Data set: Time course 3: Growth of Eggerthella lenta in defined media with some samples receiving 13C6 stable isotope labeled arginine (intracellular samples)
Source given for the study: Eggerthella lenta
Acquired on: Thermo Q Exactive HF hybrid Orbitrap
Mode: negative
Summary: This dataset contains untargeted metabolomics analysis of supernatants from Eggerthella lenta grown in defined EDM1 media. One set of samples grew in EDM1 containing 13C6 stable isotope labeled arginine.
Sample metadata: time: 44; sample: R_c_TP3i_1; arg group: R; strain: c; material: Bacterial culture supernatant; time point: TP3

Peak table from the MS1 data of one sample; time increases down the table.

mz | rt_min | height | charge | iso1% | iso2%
80.917 | 4.22 | 7.5e4 | - | - | -
233.930 | 4.22 | 7.4e4 | - | - | -
206.789 | 4.22 | 6.5e4 | - | - | -
305.013 | 4.22 | 5.4e4 | - | - | -
235.806 | 4.22 | 4.8e4 | - | - | -
208.787 | 4.22 | 3.4e4 | - | - | -
145.062 | 4.22 | 1.7e4 | - | - | -
220.767 | 4.22 | 1.5e4 | - | - | -
272.944 | 4.22 | 1.2e4 | - | - | -
277.758 | 4.22 | 1.1e4 | - | - | -
254.016 | 4.23 | 1.6e5 | 1 | 8 | -
178.815 | 4.23 | 1.5e5 | - | - | -
260.828 | 4.23 | 9.2e4 | - | - | -
180.813 | 4.23 | 6.4e4 | - | - | -
226.997 | 4.23 | 4.5e4 | - | - | -
204.792 | 4.23 | 4.4e4 | - | - | -
222.765 | 4.23 | 3.2e4 | - | - | -
224.763 | 4.23 | 2.6e4 | - | - | -
236.005 | 4.23 | 1.8e4 | - | - | -
173.009 | 4.23 | 1.7e4 | - | - | -
228.994 | 4.23 | 1.4e4 | - | - | -
229.815 | 4.23 | 1.3e4 | - | - | -
241.758 | 4.23 | 1.3e4 | - | - | -
182.811 | 4.24 | 1.3e4 | - | - | -
142.999 | 4.26 | 1.1e4 | - | - | -
190.938 | 4.30 | 1.2e4 | - | - | -
210.867 | 4.32 | 1.2e4 | - | - | -
201.983 | 4.32 | 1.2e4 | - | - | -
68.014 | 4.33 | 4.4e4 | - | - | -
112.965 | 4.33 | 3.0e4 | - | - | -
267.875 | 4.33 | 2.9e4 | - | - | -
214.825 | 4.33 | 2.4e4 | - | - | -
190.882 | 4.33 | 2.2e4 | - | - | -
187.816 | 4.33 | 1.9e4 | - | - | -
192.933 | 4.33 | 1.7e4 | - | - | -
89.010 | 4.33 | 1.7e4 | - | - | -
160.044 | 4.33 | 1.5e4 | - | - | -
231.999 | 4.33 | 1.2e4 | - | - | -
212.017 | 4.36 | 2.1e4 | - | - | -
447.135 | 4.37 | 6.0e4 | 1 | 23 | -
112.991 | 4.39 | 1.5e4 | - | - | -
265.877 | 4.41 | 6.8e4 | - | - | -
91.008 | 4.41 | 1.9e4 | - | - | -
187.910 | 4.41 | 1.5e4 | - | - | -
146.970 | 4.42 | 2.1e4 | - | - | -
166.892 | 4.42 | 1.7e4 | - | - | -
189.905 | 4.42 | 1.2e4 | - | - | -
190.976 | 4.45 | 3.2e4 | - | - | -
241.966 | 4.45 | 1.5e4 | - | - | -
327.859 | 4.45 | 1.3e4 | - | - | -
214.936 | 4.46 | 2.6e4 | - | - | -
135.011 | 4.48 | 7.1e4 | - | - | -
140.986 | 4.48 | 4.9e4 | - | - | -
119.025 | 4.48 | 1.2e4 | - | - | -
103.004 | 4.49 | 2.1e4 | - | - | -
197.043 | 4.51 | 1.6e4 | - | - | -
146.933 | 4.51 | 1.3e4 | - | - | -
118.041 | 4.51 | 1.2e4 | - | - | -
91.001 | 4.52 | 2.2e4 | - | - | -
112.981 | 4.52 | 1.5e4 | - | - | -
146.932 | 4.52 | 1.2e4 | - | - | -
62.985 | 4.52 | 1.2e4 | - | - | -
231.945 | 4.52 | 1.1e4 | - | - | -
209.919 | 4.53 | 3.3e4 | - | - | -
263.920 | 4.53 | 2.0e4 | - | - | -
354.032 | 4.53 | 1.6e4 | - | - | -
122.894 | 4.55 | 6.9e4 | - | - | -
124.891 | 4.55 | 2.4e4 | - | - | -
212.885 | 4.56 | 1.5e5 | - | - | -
195.906 | 4.56 | 1.3e5 | - | - | -
239.904 | 4.56 | 1.2e5 | - | - | -
215.881 | 4.56 | 7.2e4 | - | - | -
90.988 | 4.56 | 5.9e4 | - | - | -
148.939 | 4.56 | 2.8e4 | - | - | -
247.893 | 4.56 | 2.8e4 | - | - | -
182.919 | 4.56 | 2.8e4 | - | - | -
127.076 | 4.56 | 2.2e4 | - | - | -
251.060 | 4.56 | 2.1e4 | - | - | -
294.897 | 4.56 | 1.9e4 | - | - | -
60.475 | 4.56 | 1.6e4 | - | - | -
184.890 | 4.56 | 1.3e4 | - | - | -
140.986 | 4.57 | 5.4e4 | - | - | -
61.979 | 4.57 | 5.1e4 | - | - | -
214.822 | 4.57 | 3.4e4 | - | - | -
190.880 | 4.57 | 3.1e4 | - | - | -
326.037 | 4.57 | 2.5e4 | - | - | -
189.889 | 4.57 | 1.2e4 | - | - | -
149.937 | 4.57 | 1.1e4 | - | - | -
161.885 | 4.58 | 2.5e4 | - | - | -
244.897 | 4.59 | 2.7e4 | - | - | -
190.938 | 4.59 | 1.9e4 | - | - | -
188.888 | 4.59 | 1.5e4 | - | - | -
186.888 | 4.59 | 1.4e4 | - | - | -
186.898 | 4.61 | 8.4e4 | - | - | -
292.896 | 4.61 | 8.1e4 | - | - | -
213.883 | 4.61 | 7.3e4 | - | - | -
190.978 | 4.61 | 3.4e4 | - | - | -
113.008 | 4.61 | 3.1e4 | - | - | -
214.939 | 4.61 | 3.1e4 | - | - | -
190.889 | 4.61 | 2.4e4 | - | - | -
187.911 | 4.61 | 1.5e4 | - | - | -
60.476 | 4.61 | 1.2e4 | - | - | -
235.082 | 4.62 | 9.4e4 | - | - | -
124.984 | 4.62 | 3.7e4 | - | - | -
340.855 | 4.62 | 2.0e4 | - | - | -
190.918 | 4.62 | 1.6e4 | - | - | -
246.895 | 4.62 | 1.3e4 | - | - | -
372.840 | 4.62 | 1.2e4 | - | - | -
298.078 | 4.63 | 3.0e4 | - | - | -
140.986 | 4.64 | 5.3e4 | - | - | -
146.942 | 4.64 | 2.0e4 | - | - | -
241.966 | 4.66 | 1.4e4 | - | - | -
199.028 | 4.67 | 2.3e4 | - | - | -
149.913 | 4.67 | 1.5e4 | - | - | -
100.905 | 4.67 | 1.2e4 | - | - | -
240.902 | 4.68 | 1.2e5 | - | - | -
170.884 | 4.68 | 7.3e4 | - | - | -
159.887 | 4.68 | 4.0e4 | - | - | -
180.919 | 4.68 | 3.8e4 | - | - | -
124.984 | 4.68 | 3.3e4 | - | - | -
242.900 | 4.68 | 3.1e4 | - | - | -
213.917 | 4.68 | 2.8e4 | - | - | -
146.971 | 4.68 | 2.7e4 | - | - | -
315.175 | 4.68 | 2.6e4 | - | - | -
187.907 | 4.68 | 2.2e4 | - | - | -
241.970 | 4.68 | 1.9e4 | - | - | -
185.896 | 4.68 | 1.8e4 | - | - | -
163.914 | 4.68 | 1.6e4 | - | - | -
370.839 | 4.68 | 1.6e4 | - | - | -
189.906 | 4.68 | 1.4e4 | - | - | -
328.829 | 4.68 | 1.4e4 | - | - | -
360.882 | 4.68 | 1.3e4 | - | - | -
184.915 | 4.68 | 1.3e4 | - | - | -
185.013 | 4.70 | 4.4e4 | - | - | -
228.905 | 4.70 | 3.8e4 | - | - | -
147.942 | 4.70 | 3.6e4 | - | - | -
183.898 | 4.70 | 2.8e4 | - | - | -
101.952 | 4.70 | 2.2e4 | - | - | -
136.895 | 4.70 | 1.4e4 | - | - | -
211.915 | 4.70 | 1.4e4 | - | - | -
150.934 | 4.70 | 1.2e4 | - | - | -
192.890 | 4.70 | 1.2e4 | - | - | -
130.051 | 4.71 | 1.1e5 | - | - | -
145.942 | 4.71 | 1.1e5 | - | - | -
226.909 | 4.71 | 1.1e5 | - | - | -
135.011 | 4.71 | 8.0e4 | - | - | -
275.880 | 4.71 | 2.8e4 | - | - | -
222.914 | 4.71 | 2.6e4 | - | - | -
355.850 | 4.71 | 2.3e4 | - | - | -
212.134 | 4.71 | 2.3e4 | - | - | -
324.847 | 4.71 | 2.0e4 | - | - | -
150.916 | 4.71 | 1.4e4 | - | - | -
144.959 | 4.71 | 1.2e4 | - | - | -
100.954 | 4.72 | 2.1e4 | - | - | -
216.884 | 4.72 | 1.9e4 | - | - | -
205.923 | 4.74 | 1.9e4 | - | - | -
223.912 | 4.74 | 1.8e4 | - | - | -
104.928 | 4.76 | 1.8e4 | - | - | -
196.922 | 4.76 | 1.4e4 | - | - | -
306.058 | 4.78 | 3.7e4 | - | - | -
212.019 | 4.78 | 2.3e4 | - | - | -
178.916 | 4.78 | 1.4e4 | - | - | -
214.892 | 4.78 | 1.4e4 | - | - | -
309.857 | 4.78 | 1.2e4 | - | - | -
102.934 | 4.79 | 1.5e4 | - | - | -
135.031 | 4.81 | 6.9e4 | - | - | -
188.895 | 4.81 | 2.9e4 | - | - | -
352.853 | 4.81 | 1.6e4 | - | - | -
146.932 | 4.81 | 1.4e4 | - | - | -
243.063 | 4.81 | 1.4e4 | - | - | -
338.859 | 4.82 | 5.0e4 | - | - | -
275.906 | 4.82 | 3.6e4 | - | - | -
206.922 | 4.82 | 2.1e4 | - | - | -
260.916 | 4.82 | 1.4e4 | - | - | -
241.828 | 4.82 | 1.3e4 | - | - | -
345.820 | 4.82 | 1.3e4 | - | - | -
336.859 | 4.83 | 1.3e5 | - | - | -
140.986 | 4.83 | 5.5e4 | - | - | -
307.856 | 4.83 | 5.4e4 | - | - | -
146.906 | 4.83 | 2.4e4 | - | - | -
219.930 | 4.83 | 1.7e4 | - | - | -
163.908 | 4.83 | 1.3e4 | - | - | -
157.872 | 4.83 | 1.1e4 | - | - | -
68.996 | 4.84 | 1.7e5 | - | - | -
312.095 | 4.84 | 1.2e5 | 1 | 10 | -
122.894 | 4.84 | 7.2e4 | - | - | -
163.929 | 4.84 | 6.2e4 | - | - | -
329.086 | 4.84 | 3.5e4 | - | - | -
225.898 | 4.84 | 2.6e4 | - | - | -
192.933 | 4.84 | 2.2e4 | - | - | -
190.918 | 4.84 | 1.9e4 | - | - | -
187.889 | 4.84 | 1.5e4 | - | - | -
277.877 | 4.84 | 1.3e4 | - | - | -
285.127 | 4.84 | 1.2e4 | - | - | -
90.987 | 4.86 | 5.1e4 | - | - | -
359.125 | 4.87 | 1.6e4 | - | - | -
190.975 | 4.89 | 2.6e4 | - | - | -
100.905 | 4.89 | 1.3e4 | - | - | -
335.862 | 4.91 | 2.4e4 | - | - | -
146.972 | 4.91 | 2.2e4 | - | - | -
